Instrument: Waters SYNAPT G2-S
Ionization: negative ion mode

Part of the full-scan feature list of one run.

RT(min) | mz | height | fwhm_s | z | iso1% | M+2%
2.13 | 389.146 | 5.5e2 | 10 | - | - | -
2.15 | 167.035 | 3.4e3 | 11 | 1 | 15 | -
2.15 | 447.094 | 2.5e3 | 5 | 1 | 24 | -
2.15 | 315.018 | 2.3e3 | 4 | - | - | -
2.15 | 176.002 | 2.3e3 | 6 | - | - | -
2.15 | 162.023 | 2.0e3 | 13 | - | - | -
2.15 | 259.118 | 1.5e3 | 7 | - | - | -
2.15 | 299.023 | 9.5e2 | 7 | - | - | -
2.15 | 537.161 | 8.9e2 | 3 | - | - | -
2.15 | 369.084 | 8.8e2 | 6 | - | - | -
2.15 | 152.011 | 8.8e2 | 7 | - | - | -
2.15 | 244.028 | 8.4e2 | 3 | - | - | -
2.15 | 364.017 | 8.1e2 | 15 | - | - | -
2.15 | 349.149 | 6.7e2 | 12 | - | - | -
2.15 | 211.026 | 5.5e2 | 6 | - | - | -
2.17 | 218.997 | 4.2e3 | 6 | - | - | -
2.17 | 241.119 | 3.6e3 | 5 | - | - | -
2.17 | 377.145 | 2.8e3 | 10 | - | - | -
2.17 | 357.121 | 2.7e3 | 3 | - | - | -
2.17 | 359.098 | 2.3e3 | 4 | - | - | -
2.17 | 274.987 | 1.4e3 | 4 | - | - | -
2.17 | 589.162 | 1.3e3 | 8 | - | - | -
2.17 | 215.092 | 1.1e3 | 8 | - | - | -
2.17 | 311.072 | 9.0e2 | 7 | - | - | -
2.17 | 351.167 | 8.0e2 | 7 | - | - | -
2.17 | 334.096 | 7.6e2 | 8 | - | - | -
2.17 | 264.984 | 5.9e2 | 7 | - | - | -
2.17 | 207.066 | 4.0e2 | 11 | - | - | -
2.19 | 324.970 | 3.4e3 | 4 | - | - | -
2.19 | 528.987 | 3.1e3 | 5 | - | - | -
2.19 | 178.087 | 2.6e3 | 3 | - | - | -
2.19 | 445.079 | 2.2e3 | 6 | - | - | -
2.19 | 385.114 | 1.8e3 | 5 | - | - | -
2.19 | 378.159 | 1.6e3 | 8 | - | - | -
2.19 | 508.059 | 1.5e3 | 4 | - | - | -
2.19 | 123.045 | 1.4e3 | 6 | - | - | -
2.19 | 282.968 | 1.3e3 | 5 | - | - | -
2.19 | 123.008 | 1.1e3 | 7 | - | - | -
2.19 | 245.520 | 7.7e2 | 5 | - | - | -
2.19 | 287.150 | 7.1e2 | 19 | - | - | -
2.19 | 367.105 | 5.7e2 | 10 | - | - | -
2.20 | 594.151 | 3.7e3 | 5 | - | - | -
2.20 | 188.093 | 3.6e3 | 5 | - | - | -
2.20 | 214.108 | 2.3e3 | 11 | - | - | -
2.20 | 129.055 | 2.3e3 | 5 | - | - | -
2.20 | 344.145 | 2.1e3 | 6 | - | - | -
2.20 | 116.035 | 1.9e3 | 5 | - | - | -
2.20 | 172.098 | 1.8e3 | 7 | - | - | -
2.20 | 590.167 | 1.6e3 | 4 | - | - | -
2.20 | 320.118 | 1.4e3 | 4 | - | - | -
2.20 | 326.136 | 1.4e3 | 7 | - | - | -
2.20 | 287.056 | 1.2e3 | 8 | - | - | -
2.20 | 371.099 | 9.5e2 | 7 | - | - | -
2.20 | 243.123 | 7.5e2 | 9 | - | - | -
2.20 | 391.160 | 6.0e2 | 13 | - | - | -
2.20 | 624.132 | 5.2e2 | 5 | - | - | -
2.20 | 373.149 | 5.0e2 | 12 | - | - | -
2.20 | 289.165 | 3.9e2 | 18 | - | - | -
2.20 | 285.134 | 3.5e2 | 11 | - | - | -
2.23 | 485.112 | 3.2e3 | 4 | - | - | -
2.23 | 449.109 | 3.0e3 | 5 | - | - | -
2.23 | 307.086 | 2.3e3 | 4 | - | - | -
2.23 | 563.142 | 2.3e3 | 8 | 1 | 37 | -
2.23 | 181.050 | 1.5e3 | 15 | - | - | -
2.23 | 498.999 | 1.1e3 | 5 | - | - | -
2.23 | 262.075 | 1.0e3 | 8 | - | - | -
2.23 | 345.118 | 9.8e2 | 15 | - | - | -
2.23 | 593.153 | 9.2e2 | 7 | - | - | -
2.23 | 456.986 | 9.1e2 | 5 | - | - | -
2.23 | 137.060 | 8.9e2 | 13 | - | - | -
2.23 | 229.120 | 6.6e2 | 8 | - | - | -
2.23 | 623.167 | 4.2e2 | 7 | - | - | -
2.25 | 327.108 | 3.3e3 | 5 | - | - | -
2.25 | 301.038 | 1.9e3 | 4 | - | - | -
2.25 | 403.162 | 1.8e3 | 5 | - | - | -
2.25 | 340.094 | 1.8e3 | 6 | - | - | -
2.25 | 609.146 | 1.5e3 | 6 | - | - | -
2.25 | 257.049 | 1.5e3 | 5 | - | - | -
2.25 | 304.048 | 4.7e2 | 6 | - | - | -
2.27 | 480.004 | 2.8e3 | 4 | - | - | -
2.27 | 286.130 | 2.7e3 | 3 | - | - | -
2.27 | 612.176 | 2.3e3 | 3 | 1 | 27 | -
2.27 | 261.125 | 1.5e3 | 3 | - | - | -
2.27 | 495.979 | 1.2e3 | 6 | - | - | -
2.27 | 458.022 | 9.4e2 | 5 | - | - | -
2.27 | 239.056 | 9.2e2 | 4 | - | - | -
2.27 | 465.989 | 7.5e2 | 10 | - | - | -
2.27 | 334.134 | 7.1e2 | 5 | - | - | -
2.27 | 145.014 | 5.7e2 | 5 | - | - | -
2.28 | 286.003 | 3.8e3 | 9 | - | - | -
2.28 | 335.134 | 1.5e3 | 4 | - | - | -
2.28 | 529.067 | 1.4e3 | 4 | - | - | -
2.28 | 413.044 | 1.1e3 | 4 | - | - | -
2.28 | 343.104 | 1.1e3 | 5 | - | - | -
2.28 | 187.006 | 9.3e2 | 13 | - | - | -
2.28 | 300.055 | 6.9e2 | 7 | - | - | -
2.28 | 272.990 | 5.6e2 | 23 | - | - | -
2.28 | 189.359 | 3.4e2 | 7 | - | - | -
2.30 | 254.103 | 3.6e3 | 3 | - | - | -
2.30 | 405.214 | 3.6e3 | 6 | 1 | 17 | -
